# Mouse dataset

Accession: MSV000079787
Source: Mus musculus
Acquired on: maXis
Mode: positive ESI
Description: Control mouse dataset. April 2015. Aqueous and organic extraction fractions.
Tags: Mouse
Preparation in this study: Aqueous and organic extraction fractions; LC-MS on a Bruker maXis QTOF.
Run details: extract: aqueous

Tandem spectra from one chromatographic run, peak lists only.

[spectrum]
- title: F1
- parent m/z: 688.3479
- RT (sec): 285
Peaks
104.0548=224,
110.0709=503,
120.0794=536,
129.1021=767,
137.0765=231,
147.1132=253,
155.0827=341,
159.1131=380,
169.1326=231,
173.0928=247,
173.1258=430,
185.1663=455,
186.1252=235,
201.1216=432,
207.1107=556,
215.1397=249,
217.0950=357,
227.1007=292,
235.1038=486,
236.1101=306,
244.0913=353,
244.1637=1000,
245.1630=237,
302.1460=375,
357.1732=240,
396.1644=219,
497.2636=240,
688.3477=238

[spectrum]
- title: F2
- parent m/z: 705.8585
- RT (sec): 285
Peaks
120.0789=681,
129.1024=1000,
136.0747=778,
147.1110=484,
155.0840=411,
169.1351=438,
171.1140=613,
181.0993=481,
183.1470=451,
187.1086=511,
201.1212=711,
211.1450=457,
227.0987=857,
244.1314=424,
253.0919=562,
272.1744=430,
325.6534=427,
327.1726=449,
338.1895=384,
358.2090=470,
381.1833=414,
387.1958=465,
401.1717=457,
415.1851=381,
552.2488=603,
553.2509=573,
584.3750=406,
694.3132=500

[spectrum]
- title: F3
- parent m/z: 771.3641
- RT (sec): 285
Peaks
110.0718=327,
120.0792=565,
129.1014=729,
136.0759=661,
155.0815=887,
173.1270=369,
197.1294=308,
201.1209=332,
217.1348=412,
294.1837=280,
302.1515=508,
328.1862=280,
355.2007=445,
423.2303=501,
439.2252=325,
502.2632=341,
648.3732=1000,
649.3802=593,
658.2762=911,
658.7823=960,
659.2793=609,
659.7797=285,
662.3000=442,
744.0456=685,
744.3693=882,
744.7095=800,
745.0526=407,
747.4197=386

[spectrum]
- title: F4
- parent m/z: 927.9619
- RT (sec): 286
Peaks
102.0560=255,
115.0860=322,
120.0820=466,
175.1214=284,
197.1292=240,
215.1356=299,
249.1223=1000,
277.1183=424,
278.1240=290,
288.1998=497,
325.1805=276,
329.1844=428,
341.1936=261,
392.1434=323,
399.1131=265,
401.1746=351,
417.1269=382,
425.2318=261,
484.2002=265,
502.2110=246,
525.3058=313,
564.1909=424,
586.3663=271,
654.2682=280,
673.3901=393,
801.4580=555,
919.9688=328,
927.9630=708

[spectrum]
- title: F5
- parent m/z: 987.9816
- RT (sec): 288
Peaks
173.1281=723,
201.1235=730,
202.1322=119,
272.1707=1000,
273.1784=121,
285.1204=107,
314.2074=149,
330.1644=107,
403.2089=454,
444.2095=108,
513.2454=110,
530.2836=208,
531.2712=251,
532.2687=110,
644.3189=113,
646.2932=414,
696.3169=126,
714.3508=143,
731.3483=124,
759.3752=277,
760.3821=109,
822.8697=107,
826.4199=124,
887.4302=153,
887.9339=131,
978.4860=124,
979.4874=135,
987.9824=727

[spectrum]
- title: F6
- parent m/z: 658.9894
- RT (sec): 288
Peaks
110.0695=141,
133.0638=142,
136.0748=198,
143.1148=112,
173.1275=1000,
174.1290=163,
175.1189=148,
183.1135=110,
199.1042=111,
199.1787=105,
201.1224=655,
212.1376=107,
226.0842=158,
229.1151=215,
243.1037=198,
244.0930=177,
244.1622=105,
255.1443=325,
272.1696=287,
285.1190=145,
303.1244=140,
357.1776=115,
403.2148=185,
429.2285=108,
514.2369=120,
531.2726=171,
646.3002=498,
647.2982=141

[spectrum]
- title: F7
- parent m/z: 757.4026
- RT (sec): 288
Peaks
110.0713=174,
173.0568=104,
174.0571=282,
175.1196=185,
185.0898=111,
213.0883=116,
227.0984=114,
240.1363=96,
258.1451=217,
286.1398=116,
289.0849=426,
290.0822=95,
326.1723=141,
346.1075=1000,
347.1077=126,
397.2013=114,
431.1914=184,
432.1966=116,
459.1860=432,
460.1976=170,
461.1930=124,
461.2827=120,
478.7779=415,
479.2782=216,
631.3795=181,
744.4595=125,
744.4745=141,
757.4026=426

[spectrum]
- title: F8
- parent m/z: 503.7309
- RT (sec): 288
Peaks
110.0701=278,
113.0700=167,
120.0801=191,
129.1004=201,
131.0922=173,
139.0856=200,
157.1083=161,
166.0918=198,
173.1274=1000,
175.1166=335,
183.1447=171,
187.1017=162,
199.1765=166,
201.1198=171,
202.0886=181,
213.0841=196,
215.1403=196,
223.1478=193,
229.1217=154,
255.1389=399,
272.1674=195,
279.0982=162,
282.1364=196,
371.1558=181,
439.7180=189,
455.1718=171,
470.1974=208,
472.2539=171

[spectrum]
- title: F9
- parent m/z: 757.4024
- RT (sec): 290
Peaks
120.0807=428,
129.1019=241,
136.0745=207,
146.0640=217,
174.0581=575,
175.1177=408,
185.0940=276,
187.1091=189,
201.1247=266,
213.0914=304,
215.1402=232,
240.1336=271,
244.0904=207,
256.1722=193,
289.0859=672,
326.1729=360,
346.1056=1000,
431.1939=331,
459.1882=611,
478.7797=666,
479.2808=309,
479.7794=232,
558.2518=239,
560.2839=217,
560.3463=210,
701.3271=215,
744.4695=256,
757.4042=562

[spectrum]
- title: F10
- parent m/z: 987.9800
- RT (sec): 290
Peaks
173.1289=445,
175.1192=203,
201.1250=740,
243.1047=197,
255.1466=254,
272.1685=1000,
313.1024=213,
403.2102=535,
404.2173=211,
418.1630=203,
513.2148=211,
513.2493=285,
514.2457=215,
515.2542=240,
528.2409=203,
531.2626=266,
644.3281=352,
646.2867=400,
696.3212=238,
714.3536=246,
818.3478=211,
878.9282=232,
978.4726=221,
978.9451=264,
979.0026=215,
979.4896=223,
980.0037=248,
987.9807=457

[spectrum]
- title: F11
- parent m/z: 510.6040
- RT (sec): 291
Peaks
110.0723=190,
120.0809=929,
129.1004=868,
136.0750=585,
158.0915=313,
171.1490=1000,
175.1198=734,
183.1121=315,
185.1660=292,
190.0973=264,
198.1197=225,
199.1412=267,
201.1211=470,
209.0954=285,
226.1210=435,
229.1135=273,
233.1668=364,
244.1314=341,
251.1007=326,
261.1609=378,
279.0979=247,
283.1417=234,
305.1592=429,
311.1383=202,
322.1851=240,
341.1434=196,
359.1591=212,
435.2749=331

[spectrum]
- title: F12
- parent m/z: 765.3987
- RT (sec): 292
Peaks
110.0723=385,
129.0997=620,
136.0734=373,
169.0956=238,
171.1488=606,
173.1272=263,
175.1182=467,
183.1113=252,
187.1072=460,
199.1425=476,
200.1351=327,
201.1199=309,
211.1542=288,
212.1029=307,
227.1052=279,
243.1307=442,
273.1510=243,
283.1505=247,
315.1460=247,
344.1447=249,
425.1816=263,
538.2298=252,
582.3466=256,
597.2832=240,
619.3236=252,
686.3361=270,
745.4166=284,
765.4001=1000

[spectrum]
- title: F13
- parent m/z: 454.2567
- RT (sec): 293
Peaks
120.0812=1000,
129.1055=254,
136.0792=254,
141.0960=167,
155.1133=205,
158.0890=239,
165.0689=156,
173.1239=199,
175.1210=566,
183.1029=177,
183.1491=310,
213.0292=165,
233.1621=393,
245.1136=192,
290.1403=175,
291.0945=160,
311.1325=152,
319.6540=152,
324.6872=158,
325.0854=152,
336.0710=160,
341.2350=171,
362.3305=156,
365.1507=188,
378.7067=197,
403.2368=179,
433.1864=179,
437.2092=273

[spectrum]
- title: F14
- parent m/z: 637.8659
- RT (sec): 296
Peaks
136.0759=159,
159.0913=117,
171.1496=154,
175.1175=153,
185.1638=66,
199.1431=132,
199.1801=616,
200.1822=141,
213.1592=106,
227.1747=1000,
228.1775=158,
230.1137=58,
256.1440=91,
263.1376=85,
284.1388=114,
286.1496=60,
303.1779=77,
312.2276=65,
326.2425=397,
327.2465=89,
344.1835=115,
385.1876=59,
387.1980=71,
397.3152=56,
404.2234=81,
425.3092=70,
425.7108=84,
590.2995=87

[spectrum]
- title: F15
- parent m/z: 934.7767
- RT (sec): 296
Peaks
120.0805=465,
156.0790=252,
219.0758=308,
219.1489=374,
233.1638=426,
243.1191=264,
247.1444=1000,
258.1095=289,
276.1717=323,
288.1326=269,
317.1845=262,
391.1648=291,
459.2254=333,
520.2944=259,
523.2490=247,
632.7964=313,
641.2997=320,
689.8325=269,
691.7745=308,
703.8082=467,
704.3234=252,
706.3519=558,
707.3436=267,
746.3439=284,
760.8821=247,
803.8693=408,
807.3925=663,
808.4385=257

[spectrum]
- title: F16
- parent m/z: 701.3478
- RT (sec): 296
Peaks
110.0711=484,
112.0872=292,
115.0887=380,
120.0800=479,
129.1020=965,
130.0527=319,
141.0658=634,
155.0829=386,
159.0772=972,
187.0728=317,
195.1118=299,
197.1247=417,
199.1064=361,
201.1233=322,
226.1202=667,
226.1538=1000,
244.1293=410,
277.1137=317,
331.1584=803,
348.1172=289,
405.2031=308,
502.2668=354,
506.2191=308,
520.2744=613,
521.2751=317,
644.3429=660,
662.2957=456,
699.3770=294

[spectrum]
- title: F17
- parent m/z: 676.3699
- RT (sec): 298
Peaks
110.0711=96,
120.0800=106,
136.0748=187,
167.1190=127,
175.1191=138,
183.1458=68,
187.1435=73,
195.1105=66,
199.1392=67,
215.1393=121,
233.1283=259,
237.1251=99,
261.1206=225,
265.1162=69,
314.2051=86,
344.1594=162,
354.2122=255,
355.2121=82,
358.1829=126,
360.1946=79,
362.1711=220,
371.2406=153,
459.2224=134,
475.2566=66,
501.2858=85,
627.8447=113,
628.3415=75,
676.3727=1000

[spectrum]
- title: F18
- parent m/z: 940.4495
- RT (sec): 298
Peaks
102.0507=238,
116.0678=241,
129.1011=269,
132.0793=248,
159.0756=389,
187.0687=283,
212.1373=245,
226.1185=566,
226.1557=252,
229.1575=290,
243.0767=264,
244.1270=408,
331.1645=670,
332.1565=269,
348.1184=248,
403.7634=236,
408.1905=260,
474.2692=448,
506.2274=271,
534.1875=245,
635.2429=276,
644.3477=799,
644.8553=705,
645.3546=688,
687.3743=285,
712.3343=234,
851.3887=238,
940.4481=1000

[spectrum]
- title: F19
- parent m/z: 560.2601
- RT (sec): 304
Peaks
110.0712=49,
120.0813=85,
129.1006=134,
147.1146=44,
155.1132=47,
175.1214=55,
183.1459=39,
195.1091=70,
199.1775=50,
201.1192=45,
211.1394=55,
217.0771=58,
225.0985=41,
228.1271=44,
285.1267=61,
312.1499=49,
364.2003=42,
498.2322=40,
506.2295=90,
519.2181=41,
523.2672=61,
524.2397=132,
525.2393=55,
526.2147=43,
536.2252=84,
540.2188=42,
558.2462=115,
560.2615=1000

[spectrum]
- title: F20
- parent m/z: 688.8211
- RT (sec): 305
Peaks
120.0808=1000,
136.0736=884,
158.0915=290,
175.1197=380,
186.0850=292,
187.1054=244,
199.0678=241,
201.1222=214,
216.0947=258,
226.0851=212,
227.1505=230,
231.0441=219,
240.1358=242,
252.0962=246,
274.1909=288,
299.1685=260,
382.2151=239,
387.2709=797,
431.2014=344,
463.7806=197,
500.3478=715,
501.3547=201,
529.2101=209,
547.7643=203,
571.3921=315,
659.2510=227,
685.4292=429,
686.4314=238

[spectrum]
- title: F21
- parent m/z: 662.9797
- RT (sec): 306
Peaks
110.0712=210,
119.0810=1000,
120.0797=578,
136.0730=249,
171.1107=346,
195.0779=449,
197.1015=289,
202.1183=241,
217.0818=281,
225.0978=339,
230.1124=488,
231.1134=251,
245.0738=401,
257.1377=307,
285.1317=291,
294.1826=275,
296.1212=210,
314.1364=379,
315.1315=219,
374.1252=232,
388.1595=219,
431.2407=244,
432.2369=274,
443.1761=330,
444.1808=223,
554.2468=249,
572.2231=444,
621.3271=214

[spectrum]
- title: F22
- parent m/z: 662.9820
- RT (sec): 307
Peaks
110.0696=396,
119.0813=723,
120.0813=492,
129.1037=226,
171.1121=333,
195.0753=349,
199.1115=302,
202.1205=278,
225.0991=249,
230.1148=1000,
231.0973=289,
233.1629=389,
257.1387=365,
285.1337=380,
294.1797=495,
296.1233=333,
303.1493=246,
314.1336=521,
346.1256=221,
370.1487=253,
372.1671=221,
388.1581=247,
431.2376=315,
443.1729=279,
518.2713=400,
572.2203=473,
621.3118=307,
622.0393=254

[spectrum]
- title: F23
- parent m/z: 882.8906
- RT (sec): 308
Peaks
158.0429=139,
231.0599=221,
250.1204=168,
256.1631=105,
273.0687=225,
342.0998=91,
360.1040=121,
370.0891=75,
388.0968=724,
389.1026=109,
438.1767=108,
473.1860=306,
474.1918=76,
501.1817=483,
502.1839=159,
525.2096=73,
538.2703=77,
572.2177=1000,
573.2171=183,
643.2537=544,
644.2616=217,
696.2856=114,
697.2744=86,
756.3358=286,
811.3044=272,
812.3153=80,
855.3907=108,
856.4072=86

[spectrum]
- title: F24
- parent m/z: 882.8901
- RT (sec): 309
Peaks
110.0709=107,
148.0011=92,
158.0456=262,
231.0584=311,
250.1210=120,
256.1668=140,
273.0722=290,
355.2273=123,
388.0981=1000,
389.0952=102,
455.1831=113,
462.2627=128,
473.1879=176,
480.2805=148,
483.1725=93,
501.1843=594,
502.1875=192,
572.2169=711,
573.2214=224,
582.2334=100,
643.2531=428,
644.2574=251,
696.2741=187,
756.3381=202,
757.3539=126,
811.3059=240,
812.3073=108,
855.4072=155

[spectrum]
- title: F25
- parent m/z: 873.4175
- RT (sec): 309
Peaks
110.0714=216,
155.0841=206,
159.1151=278,
169.1310=201,
215.1334=256,
221.1247=191,
344.1490=256,
370.0890=205,
388.0958=585,
390.0999=199,
455.1733=189,
462.2668=260,
473.1833=271,
480.2809=759,
501.1806=1000,
502.1748=271,
556.3026=210,
560.2526=252,
572.2177=941,
573.2189=263,
643.2559=788,
644.2453=261,
645.2643=205,
699.3620=182,
703.0075=297,
703.7285=229,
756.3391=240,
861.9880=193

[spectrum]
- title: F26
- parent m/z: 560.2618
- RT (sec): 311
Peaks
110.0707=42,
120.0821=45,
129.1051=61,
136.0754=35,
155.0800=35,
155.1429=32,
173.1299=48,
211.1421=38,
217.1324=42,
240.1379=40,
242.0051=35,
428.1513=35,
452.2932=33,
462.1490=50,
500.2114=35,
504.2151=52,
522.2313=58,
523.2311=56,
524.2366=90,
534.1939=43,
536.2349=47,
539.7545=48,
540.2458=38,
552.2309=56,
555.2402=49,
557.2778=39,
558.2446=271,
560.2624=1000

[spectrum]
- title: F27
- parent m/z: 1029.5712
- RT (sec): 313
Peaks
126.0211=79,
253.1562=27,
307.2451=30,
335.2346=263,
336.2378=49,
337.2494=57,
353.2460=72,
371.2605=32,
450.2618=31,
460.2519=252,
461.2507=100,
462.2650=215,
463.2715=69,
478.2614=536,
479.2646=216,
480.2746=465,
481.2849=171,
482.2736=31,
496.2720=1000,
497.2760=342,
498.2783=118,
499.2841=38,
514.2797=525,
515.2831=169,
516.2819=56,
858.7268=27,
1027.5426=34,
1029.5673=56

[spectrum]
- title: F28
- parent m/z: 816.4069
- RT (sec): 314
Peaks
120.0800=521,
129.0665=335,
129.1008=408,
136.0761=822,
171.0758=287,
175.1187=636,
216.0972=1000,
218.0616=234,
240.1345=323,
274.1865=338,
293.1168=277,
319.1049=224,
333.0856=225,
387.2723=566,
398.2472=248,
411.2448=203,
417.1060=434,
434.1293=353,
500.3554=626,
502.1954=224,
534.2879=240,
571.3867=277,
685.4348=687,
686.4367=326,
796.4570=197,
804.4427=210,
813.4874=571,
814.4959=197

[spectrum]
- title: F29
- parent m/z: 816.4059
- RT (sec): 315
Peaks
120.0800=635,
129.0663=370,
129.1025=221,
136.0759=503,
137.0786=179,
148.0034=271,
171.0754=179,
175.1167=455,
188.1026=263,
201.1280=284,
216.0958=1000,
240.1339=332,
314.1402=273,
319.1068=244,
333.0872=225,
387.2718=590,
407.2430=208,
417.1084=229,
434.1332=357,
500.3499=286,
547.2135=227,
571.3939=293,
609.2235=176,
685.4321=669,
702.3445=175,
796.4754=218,
813.4898=301,
816.3986=228

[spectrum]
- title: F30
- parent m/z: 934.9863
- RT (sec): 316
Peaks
129.0999=372,
136.0757=537,
159.0775=214,
173.1281=239,
235.1442=381,
251.0974=235,
263.1373=478,
334.1760=260,
384.2246=291,
402.2352=1000,
403.1967=359,
403.2369=305,
457.2376=226,
478.2575=228,
489.2701=499,
497.2725=259,
536.2612=212,
566.2612=343,
675.3333=241,
690.3458=251,
697.3517=219,
747.3621=388,
804.3753=883,
805.3691=291,
915.4025=219,
917.4609=255,
918.4774=260,
934.9938=508

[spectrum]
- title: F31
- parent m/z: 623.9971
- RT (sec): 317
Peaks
136.0762=36,
393.9699=35,
475.9933=27,
477.9885=53,
540.0053=108,
558.0120=42,
622.0282=1000

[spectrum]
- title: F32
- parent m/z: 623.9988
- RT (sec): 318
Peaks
136.0754=27,
235.1416=21,
289.9428=21,
393.9694=34,
413.9758=28,
415.9731=23,
455.9872=25,
475.9955=29,
477.9887=43,
540.0054=119,
541.0078=23,
558.0159=40,
622.0275=1000

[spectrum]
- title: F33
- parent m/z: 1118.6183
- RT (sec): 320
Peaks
155.0827=121,
227.1763=124,
228.1743=116,
235.1097=132,
248.1277=116,
249.1232=124,
263.1411=171,
284.1394=309,
298.1106=114,
326.2415=128,
327.2446=116,
373.1947=138,
376.2215=171,
425.3101=145,
434.2005=166,
447.2224=138,
489.3121=188,
513.2372=208,
531.2524=1000,
532.2570=356,
533.2588=150,
558.2352=145,
560.3766=150,
588.3613=190,
694.3215=496,
695.3221=200,
1015.0860=115,
1118.6198=364

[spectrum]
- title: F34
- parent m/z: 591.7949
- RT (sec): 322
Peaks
102.0506=134,
120.0799=407,
129.1019=316,
136.0742=441,
147.1152=144,
175.1161=135,
186.0849=139,
202.0828=157,
203.0681=124,
216.0986=139,
221.1298=189,
228.1360=184,
249.1247=125,
249.1682=141,
251.1356=141,
269.1383=129,
270.1186=172,
277.1141=124,
329.2236=144,
346.2456=131,
366.1223=142,
527.2418=129,
536.2360=335,
552.2299=786,
553.2252=330,
554.2406=1000,
570.2340=373,
572.2486=244

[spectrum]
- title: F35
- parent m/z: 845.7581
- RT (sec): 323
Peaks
104.0551=310,
120.0788=301,
129.1031=1000,
136.0753=386,
143.1171=191,
149.0745=372,
186.1192=247,
187.1458=648,
197.1287=223,
201.1266=218,
215.1407=317,
232.1095=224,
233.1685=240,
244.0902=256,
260.1050=892,
261.1101=318,
261.1569=292,
304.1180=251,
310.1348=236,
373.1876=303,
383.1540=259,
401.1643=347,
602.3439=197,
604.3983=241,
604.8802=427,
669.4083=293,
724.4052=214,
732.9555=295

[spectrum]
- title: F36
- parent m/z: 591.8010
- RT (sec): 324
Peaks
110.0717=206,
120.0809=484,
129.1013=306,
136.0748=367,
159.0916=174,
171.1121=242,
183.1144=171,
187.1414=195,
213.1336=161,
215.1383=171,
231.0952=183,
267.1039=193,
286.1375=162,
298.1311=166,
301.1158=189,
332.1310=205,
390.2061=167,
411.1984=166,
422.1968=171,
518.2158=173,
536.2474=264,
552.2255=1000,
553.2333=462,
554.2430=944,
563.2635=183,
570.2397=457,
571.2405=196,
572.2509=291

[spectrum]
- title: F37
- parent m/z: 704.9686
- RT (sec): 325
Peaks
102.0554=218,
104.0520=249,
110.0715=244,
120.0799=218,
129.1023=1000,
136.0754=417,
149.0745=271,
157.0973=208,
181.0998=174,
185.0916=206,
186.1231=171,
187.1437=689,
197.1291=225,
201.1211=226,
203.0666=311,
215.1389=346,
240.1341=174,
244.0936=176,
244.1348=190,
251.1494=207,
260.1053=842,
288.1969=170,
300.1199=224,
304.1136=248,
373.1878=222,
604.3839=191,
630.3174=188,
668.9023=185

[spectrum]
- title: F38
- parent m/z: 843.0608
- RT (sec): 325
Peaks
120.0800=427,
129.0652=284,
129.1035=874,
136.0752=770,
149.0742=288,
175.1190=346,
187.1434=434,
188.1038=292,
201.1221=396,
213.0891=300,
215.1371=301,
216.0982=918,
226.1180=377,
240.1367=293,
260.1063=1000,
319.1078=548,
373.1867=430,
387.2686=415,
401.1604=397,
434.1329=452,
500.3518=414,
571.3910=391,
668.9108=402,
685.4333=777,
686.4237=415,
814.4789=358,
816.0725=349,
816.4058=294

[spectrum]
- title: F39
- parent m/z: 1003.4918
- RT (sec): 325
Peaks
129.1017=498,
173.1274=212,
199.1057=306,
214.1162=481,
258.1070=251,
270.1842=241,
280.1648=325,
295.1368=264,
298.1746=269,
299.1775=207,
361.1785=207,
394.2095=1000,
412.2164=360,
442.2801=261,
493.2767=606,
494.2772=236,
511.2839=219,
571.3306=298,
686.3475=312,
732.9421=328,
801.3748=239,
872.4067=333,
896.9513=609,
897.4399=427,
897.9421=269,
898.4385=300,
973.4496=507,
1003.4792=362

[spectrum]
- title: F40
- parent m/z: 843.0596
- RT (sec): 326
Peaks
104.0525=297,
110.0704=393,
120.0812=759,
129.1020=1000,
136.0759=584,
149.0743=353,
175.1162=524,
187.1430=437,
197.1324=351,
201.1247=324,
214.1527=264,
215.1398=529,
216.0965=464,
240.1324=264,
243.0781=411,
260.1064=945,
314.1696=287,
373.1920=312,
387.2665=437,
434.1316=357,
485.3044=532,
500.3507=321,
604.3794=283,
685.4310=497,
750.3938=357,
813.4913=316,
816.0808=277,
816.4150=452

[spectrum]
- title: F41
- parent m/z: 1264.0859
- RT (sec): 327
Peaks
173.1588=155,
175.1153=196,
258.1414=204,
263.1312=145,
326.1554=149,
437.0553=155,
450.2428=149,
547.1998=276,
558.2421=209,
749.7020=160,
762.1229=188,
786.3777=147,
805.4111=151,
837.0516=147,
880.6873=161,
895.4015=147,
908.9111=153,
953.9214=182,
1017.5851=172,
1024.8425=155,
1046.9218=149,
1126.8304=147,
1215.0984=161,
1223.6052=1000,
1224.1106=916,
1224.6118=875,
1225.0935=750,
1225.5818=284

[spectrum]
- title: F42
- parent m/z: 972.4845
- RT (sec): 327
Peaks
101.0722=202,
104.0529=241,
115.0374=219,
120.0801=205,
129.1041=303,
145.0602=198,
159.0894=327,
175.1162=213,
201.1196=200,
217.1339=241,
388.0965=239,
462.2767=301,
471.2924=203,
473.1915=337,
501.1804=679,
502.1866=237,
502.2598=219,
572.2178=990,
573.2184=405,
579.3022=207,
643.2556=1000,
644.2686=200,
756.3438=247,
797.3994=329,
804.3976=227,
855.4141=286,
873.4200=221,
958.6234=192

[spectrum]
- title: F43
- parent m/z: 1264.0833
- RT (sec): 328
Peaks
129.1035=236,
147.1089=169,
185.1617=178,
187.1047=280,
387.2712=182,
404.1871=200,
434.1332=367,
440.2396=169,
558.2514=200,
560.2634=180,
581.2195=189,
682.2926=184,
714.3112=209,
727.3592=193,
842.4725=162,
880.2557=160,
880.7164=171,
959.4672=162,
1163.6426=193,
1208.5005=191,
1223.6028=1000,
1224.1165=875,
1224.6238=851,
1225.1034=520,
1225.6145=273,
1227.2390=240,
1231.6981=160,
1251.0724=162

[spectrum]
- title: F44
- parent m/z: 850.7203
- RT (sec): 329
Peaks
102.0544=585,
104.0529=490,
120.0787=1000,
129.1027=995,
136.0745=737,
173.1274=474,
175.1172=575,
187.1064=401,
187.1415=428,
199.1057=371,
201.1260=436,
215.1343=499,
226.1142=444,
242.1432=369,
243.0853=333,
244.1580=355,
260.1015=647,
261.1575=314,
272.1558=387,
314.1782=317,
357.1647=387,
369.2125=363,
554.2405=328,
656.6800=320,
668.9137=531,
733.4693=390,
751.3645=331,
796.9645=331

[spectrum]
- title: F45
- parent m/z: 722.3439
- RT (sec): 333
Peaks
104.0541=180,
110.0719=305,
120.0805=402,
129.1001=958,
136.0746=1000,
137.0790=203,
143.1172=203,
157.0618=175,
171.0751=330,
186.1326=188,
187.1085=425,
201.1247=268,
203.0639=336,
226.1158=186,
226.1520=178,
227.0922=177,
245.1263=205,
249.1198=279,
311.1918=213,
315.1718=188,
341.1390=213,
379.7022=180,
396.2093=258,
557.1995=190,
560.2993=175,
572.1912=207,
666.3264=177,
686.2833=211

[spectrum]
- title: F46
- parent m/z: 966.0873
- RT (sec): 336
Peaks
173.1268=299,
183.1125=332,
201.1237=471,
215.1423=240,
244.1638=1000,
286.1659=324,
296.1943=707,
299.1737=234,
303.1983=291,
313.1906=332,
314.1508=232,
314.2012=422,
357.2439=594,
385.2136=264,
385.2404=447,
414.2311=322,
438.2230=232,
453.2386=283,
481.2686=262,
498.3035=281,
510.3197=232,
560.2610=293,
570.3251=234,
623.3533=385,
627.3407=262,
640.4611=234,
768.4982=330,
966.0801=385

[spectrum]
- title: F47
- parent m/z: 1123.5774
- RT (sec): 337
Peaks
129.1021=524,
149.0715=307,
155.0783=259,
169.1325=301,
173.0987=219,
175.1185=215,
183.1480=305,
187.1054=288,
197.1317=436,
211.1398=290,
244.1257=228,
266.1596=232,
303.1740=296,
310.2111=524,
324.2262=290,
373.1882=236,
423.2928=461,
424.2922=311,
536.3870=307,
593.3992=286,
717.9106=226,
756.3909=232,
869.4796=307,
947.7048=228,
992.2928=253,
992.6067=240,
992.7932=228,
1123.5782=1000

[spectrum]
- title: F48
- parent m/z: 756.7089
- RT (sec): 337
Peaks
110.0717=259,
120.0797=397,
129.1013=1000,
155.0836=323,
187.1402=364,
201.1223=487,
209.0896=280,
211.1443=499,
215.1410=423,
227.1797=387,
233.1605=261,
243.1280=278,
257.1596=271,
288.2003=271,
310.2150=373,
342.1327=287,
373.1846=247,
389.2097=257,
462.2674=328,
470.2697=245,
490.2894=280,
500.3483=264,
501.3432=271,
554.2474=708,
571.3176=245,
574.3175=285,
689.3796=311,
723.3462=273

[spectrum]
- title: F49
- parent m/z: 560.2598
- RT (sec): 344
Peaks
242.0018=36,
244.0241=37,
295.2404=29,
319.2427=28,
320.2427=43,
337.2522=105,
338.2533=47,
463.2682=27,
488.2189=34,
504.2170=70,
505.2114=34,
506.2326=210,
507.2331=89,
508.2287=39,
516.1895=31,
522.2461=38,
523.2083=39,
524.2397=172,
525.2403=64,
534.1904=29,
536.1868=33,
536.2366=55,
554.2428=267,
555.2452=91,
556.2440=52,
557.2507=77,
558.2417=169,
560.2618=1000

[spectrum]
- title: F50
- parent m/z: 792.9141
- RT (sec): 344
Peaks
126.0203=58,
129.1008=51,
208.0645=69,
319.2371=121,
337.2534=228,
338.2546=89,
352.1554=55,
395.2586=49,
413.2657=51,
462.2655=1000,
463.2708=260,
464.2667=148,
480.2780=152,
481.2782=102,
484.2444=80,
498.2849=56,
499.2961=49,
500.2112=451,
501.2179=120,
502.2539=82,
518.2198=134,
520.2682=111,
536.2310=114,
538.2758=152,
539.2781=51,
554.2445=109,
560.2606=93,
561.2588=65

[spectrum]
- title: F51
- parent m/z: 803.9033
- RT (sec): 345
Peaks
187.1065=89,
215.1027=121,
227.1458=83,
318.1806=75,
319.2422=95,
337.2503=373,
338.2560=186,
362.1753=138,
395.2552=93,
462.2652=1000,
463.2654=337,
464.2658=277,
480.2769=313,
484.2424=90,
498.2834=158,
500.2117=106,
518.2332=85,
520.2675=121,
521.2755=91,
534.1977=82,
536.1975=80,
536.2323=119,
538.2748=196,
554.2429=190,
555.2545=95,
560.2604=210,
561.2590=78,
740.8635=98
